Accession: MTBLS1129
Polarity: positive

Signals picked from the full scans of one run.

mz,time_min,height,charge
300.629,5.81,3.1e3,-
374.317,5.81,4.1e3,1
240.267,5.81,2.6e3,-
236.999,5.81,2.4e3,-
242.282,5.82,6.9e3,1
502.292,5.83,1.5e4,1
272.936,5.83,7.2e3,-
482.325,5.83,4.9e3,-
219.899,5.84,2.9e3,-
603.539,5.84,2.6e3,-
361.272,5.84,1.4e4,1
330.129,5.84,3.0e3,2
315.193,5.84,2.8e3,-
277.236,5.85,9.5e3,1
659.247,5.85,6.5e3,1
258.281,5.85,6.3e3,1
643.281,5.85,4.2e3,1
304.301,5.85,1.7e4,1
258.278,5.85,5.7e3,1
321.263,5.86,1.9e4,1
282.907,5.86,4.3e3,3
790.554,5.86,3.2e3,1
325.197,5.86,3.0e3,-
511.159,5.86,1.5e4,1
217.104,5.86,3.1e3,-
219.896,5.86,2.9e3,-
527.131,5.87,9.2e3,1
239.969,5.87,8.8e3,-
437.195,5.87,2.9e3,-
473.195,5.88,2.8e3,-
526.295,5.88,6.0e3,1
256.302,5.88,4.1e3,-
229.142,5.88,3.1e3,-
258.623,5.88,2.9e3,-
355.206,5.89,3.2e3,-
284.295,5.90,8.3e3,1
500.272,5.90,2.3e3,1
568.340,5.90,5.8e3,-
502.293,5.91,1.8e4,1
271.656,5.91,3.2e3,2
621.283,5.91,2.6e3,-
542.320,5.91,1.7e4,1
321.623,5.91,4.3e3,-
240.099,5.92,2.8e3,-
605.300,5.92,2.3e3,-
566.324,5.92,3.2e3,-
291.646,5.93,6.6e3,2
61.008,5.93,5.3e3,-
229.139,5.93,3.0e3,-
437.188,5.93,2.5e3,-
118.122,5.94,1.7e4,-
149.081,5.94,2.9e3,-
635.248,5.95,5.4e3,1
579.293,5.96,6.5e3,1
442.353,5.96,5.9e3,1
619.282,5.96,4.1e3,1
483.324,5.96,1.6e4,1
260.641,5.96,1.1e4,-
566.278,5.96,3.8e3,1
570.283,5.96,3.4e3,1
302.614,5.96,2.5e3,2
260.638,5.97,1.0e4,-
659.249,5.97,1.8e4,1
643.281,5.97,1.4e4,1
621.302,5.97,4.9e3,-
301.217,5.97,3.6e3,-
503.188,5.97,3.6e3,1
349.102,5.97,3.3e3,2
548.277,5.97,3.1e3,1
266.638,5.97,2.7e3,-
330.131,5.98,7.9e3,2
603.533,5.98,2.6e3,-
652.287,5.98,2.5e3,-
303.648,5.99,1.3e4,2
302.214,5.99,6.7e3,1
301.075,5.99,3.7e3,-
546.279,5.99,2.7e3,1
437.195,5.99,2.4e3,-
516.240,5.99,1.5e4,1
258.623,5.99,1.3e4,2
337.273,5.99,1.0e4,1
479.185,5.99,8.1e3,-
457.228,5.99,2.3e3,-
473.197,6.00,1.7e4,1
500.272,6.00,1.7e4,1
590.320,6.00,1.0e4,1
524.274,6.00,7.4e3,1
460.280,6.00,6.8e3,1
270.622,6.00,6.0e3,-
497.197,6.00,5.5e3,1
540.239,6.00,5.4e3,1
455.186,6.00,4.3e3,-
478.514,6.00,2.5e3,-
484.281,6.00,2.5e3,-
198.940,6.01,1.1e4,-
318.879,6.01,9.5e3,-
101.951,6.01,8.0e3,-
231.908,6.01,6.9e3,-
273.958,6.01,5.0e3,-
77.040,6.01,3.2e3,-
518.289,6.02,4.8e3,2
386.327,6.02,4.7e3,1
319.196,6.02,4.4e3,-
530.290,6.02,3.4e3,2
177.956,6.02,3.3e3,-
483.247,6.02,1.5e4,1
627.294,6.02,1.2e4,-
313.634,6.02,9.3e3,2
542.558,6.02,9.0e3,-
520.873,6.02,8.5e3,-
628.293,6.02,8.2e3,1
330.121,6.02,8.0e3,-
588.313,6.02,7.8e3,1
551.312,6.02,6.0e3,-
622.284,6.02,4.2e3,-
550.301,6.02,3.9e3,2
281.645,6.02,3.8e3,2
626.272,6.02,3.8e3,-
619.257,6.02,3.7e3,-
258.130,6.02,3.0e3,-
582.296,6.02,3.0e3,-
531.322,6.02,3.0e3,2
333.624,6.02,2.9e3,2
283.657,6.02,2.8e3,2
308.622,6.02,2.8e3,2
610.307,6.02,2.7e3,1
589.786,6.02,2.4e3,-
645.282,6.02,2.4e3,-
437.374,6.02,2.3e3,-
459.355,6.03,1.8e4,-
330.616,6.03,4.3e3,-
689.259,6.03,2.6e3,1
457.399,6.03,1.6e4,1
279.092,6.03,8.4e3,-
327.076,6.03,3.9e3,1
688.243,6.03,2.4e3,-
314.306,6.04,3.1e3,-
436.282,6.04,6.7e3,-
313.234,6.06,3.2e3,-
257.979,6.07,3.0e3,-
256.954,6.07,3.3e3,-
530.285,6.07,2.8e3,1
239.966,6.08,8.9e3,-
289.153,6.08,3.5e3,-
472.339,6.09,5.3e3,1
506.286,6.09,2.4e3,-
282.903,6.10,4.5e3,-
229.139,6.10,2.8e3,-
219.896,6.10,2.5e3,-
466.293,6.11,6.5e3,1
185.115,6.11,4.4e3,-
363.289,6.11,4.4e3,1
261.110,6.11,2.6e3,-
437.192,6.11,2.5e3,-
237.002,6.11,2.4e3,-
330.337,6.12,9.4e3,1
168.023,6.12,2.4e3,-
235.169,6.12,1.2e4,-
273.955,6.12,3.2e3,-
125.086,6.12,3.0e3,-
273.646,6.13,7.4e3,2
386.327,6.13,4.4e3,-
448.341,6.13,1.5e4,1
528.307,6.13,4.4e3,1
229.142,6.13,3.0e3,-
479.258,6.14,2.8e3,-
530.317,6.14,4.0e3,1
454.291,6.15,1.6e4,1
313.273,6.15,1.1e4,1
319.224,6.15,2.4e3,-
570.354,6.15,1.1e4,1
546.353,6.15,6.4e3,1
304.655,6.15,3.6e3,2
452.274,6.15,3.5e3,-
246.623,6.15,2.9e3,-
335.189,6.16,2.6e3,-
462.298,6.17,1.7e4,1
459.250,6.17,3.0e3,-
318.621,6.17,2.3e3,-
309.624,6.17,1.3e4,2
184.072,6.17,1.2e4,-
597.281,6.17,7.9e3,1
534.294,6.17,5.1e3,1
515.312,6.17,4.6e3,2
603.295,6.17,4.5e3,-
301.634,6.17,4.5e3,2
564.311,6.17,4.3e3,1
336.220,6.17,4.1e3,-
459.245,6.17,3.2e3,-
276.654,6.18,7.2e3,2
286.310,6.18,6.0e3,1
478.327,6.18,5.6e3,1
318.626,6.18,2.6e3,-
598.274,6.18,2.5e3,-
217.107,6.18,3.2e3,-
337.273,6.18,3.2e3,1
268.301,6.19,3.1e3,-
457.275,6.19,2.7e3,-
340.320,6.21,5.0e3,-
502.288,6.21,4.7e3,1
